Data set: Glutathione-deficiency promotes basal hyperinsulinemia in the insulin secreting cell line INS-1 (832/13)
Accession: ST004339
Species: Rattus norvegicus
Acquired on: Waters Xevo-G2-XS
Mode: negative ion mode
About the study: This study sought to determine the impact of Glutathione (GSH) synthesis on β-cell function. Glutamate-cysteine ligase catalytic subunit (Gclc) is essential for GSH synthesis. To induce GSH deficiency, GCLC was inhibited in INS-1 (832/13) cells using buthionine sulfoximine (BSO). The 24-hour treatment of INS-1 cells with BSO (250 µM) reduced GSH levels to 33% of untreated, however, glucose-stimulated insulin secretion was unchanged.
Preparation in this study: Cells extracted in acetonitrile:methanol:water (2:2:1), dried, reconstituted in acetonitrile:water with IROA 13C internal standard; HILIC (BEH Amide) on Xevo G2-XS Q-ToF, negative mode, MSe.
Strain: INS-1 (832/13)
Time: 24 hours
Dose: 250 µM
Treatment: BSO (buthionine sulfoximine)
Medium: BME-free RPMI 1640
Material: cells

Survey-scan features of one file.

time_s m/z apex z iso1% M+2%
201 128.890 8.0e4 - - -
202 130.888 1.0e5 - - -
202 448.308 5.9e5 1 23 3
203 240.193 1.9e5 - - -
203 239.188 9.5e4 - - -
205 314.208 3.6e5 1 12 2
205 166.017 8.7e5 - - -
205 152.003 6.8e5 - - -
205 245.060 4.1e5 1 8 4
205 289.151 3.8e5 - - -
205 288.146 2.3e5 - - -
205 279.101 1.5e5 1 10 -
205 196.028 1.2e5 - - -
205 201.071 1.0e5 1 8 3
206 198.954 1.3e5 - - -
206 443.256 8.1e4 1 22 31
207 258.922 2.1e5 - - -
212 252.156 8.9e5 - - -
212 251.152 4.4e5 - - -
212 250.151 8.6e4 - - -
214 190.037 5.7e5 1 6 -
214 134.046 1.9e5 1 4 -
216 187.043 3.0e5 1 6 3
217 212.074 5.6e5 1 9 3
224 263.106 1.9e6 1 10 3
224 549.204 1.1e5 1 19 9
226 245.060 2.9e5 1 8 4
236 526.165 3.4e5 1 21 6
239 164.072 2.6e6 1 12 1
239 147.044 3.5e5 1 8 1
241 203.082 1.1e6 1 10 1
245 130.088 2.7e6 1 9 -
253 153.065 7.5e4 1 6 -
253 134.046 1.8e5 1 5 -
254 283.163 1.5e5 1 11 -
255 131.089 2.0e5 1 6 -
255 299.454 7.3e4 1 18 2
255 299.138 3.1e6 1 15 7
256 130.088 2.8e6 - - -
256 637.240 2.6e5 1 20 20
256 552.150 1.0e5 1 16 20
256 566.165 1.7e5 1 17 20
256 214.049 2.0e5 1 7 6
256 228.063 7.0e5 - - -
256 495.089 1.1e5 1 13 18
258 424.017 1.4e5 1 9 18
258 521.995 9.9e4 1 12 27
260 218.103 8.9e4 1 8 -
262 240.952 1.4e5 - - -
262 324.914 7.6e4 - - -
262 142.975 2.3e5 1 3 6
262 882.767 1.1e5 1 14 69
262 352.946 2.9e6 1 6 19
262 156.991 1.9e6 1 3 6
262 254.967 9.0e5 1 5 11
263 450.922 2.0e6 1 7 26
263 646.875 1.0e6 1 9 38
263 548.898 9.1e5 1 7 30
263 338.928 8.1e5 1 5 17
263 436.906 5.3e5 - - -
263 744.853 4.2e5 1 11 48
263 632.860 3.8e5 1 9 39
263 534.884 2.5e5 1 8 31
263 730.838 1.9e5 1 12 49
263 842.832 1.9e5 1 13 58
263 438.903 1.2e5 1 8 9
263 828.816 1.0e5 1 15 58
263 451.135 9.6e4 - - -
263 940.809 7.5e4 1 19 69
264 441.975 8.7e4 1 11 21
264 539.950 7.3e4 1 13 32
264 246.020 2.4e5 1 7 9
266 148.043 3.4e5 - - -
266 335.050 3.0e5 1 9 13
266 317.093 1.0e5 1 11 -
268 134.046 1.3e5 1 5 -
275 367.106 6.6e5 1 12 -
275 366.109 1.3e5 - - -
275 271.003 9.7e4 1 5 8
277 451.139 1.3e5 1 15 6
277 124.008 2.5e6 - - -
277 126.003 1.4e5 1 2 1
277 125.008 8.3e4 - - -
278 288.974 1.4e5 1 5 4
278 79.956 1.2e5 - - -
279 279.043 3.8e5 - - -
279 156.990 8.0e4 1 4 8
280 271.107 1.9e6 1 9 5
280 214.049 1.8e5 1 7 6
280 255.133 8.9e4 1 10 -
280 116.071 1.5e6 1 4 -
280 335.102 4.1e5 1 11 6
280 218.022 1.7e5 1 7 5
281 278.042 1.4e5 - - -
281 343.035 1.9e5 1 11 9
281 437.051 1.7e5 1 15 12
282 180.066 2.4e6 1 8 1
282 399.097 8.2e5 1 14 6
282 360.129 3.0e5 1 13 2
282 179.054 9.0e4 - - -
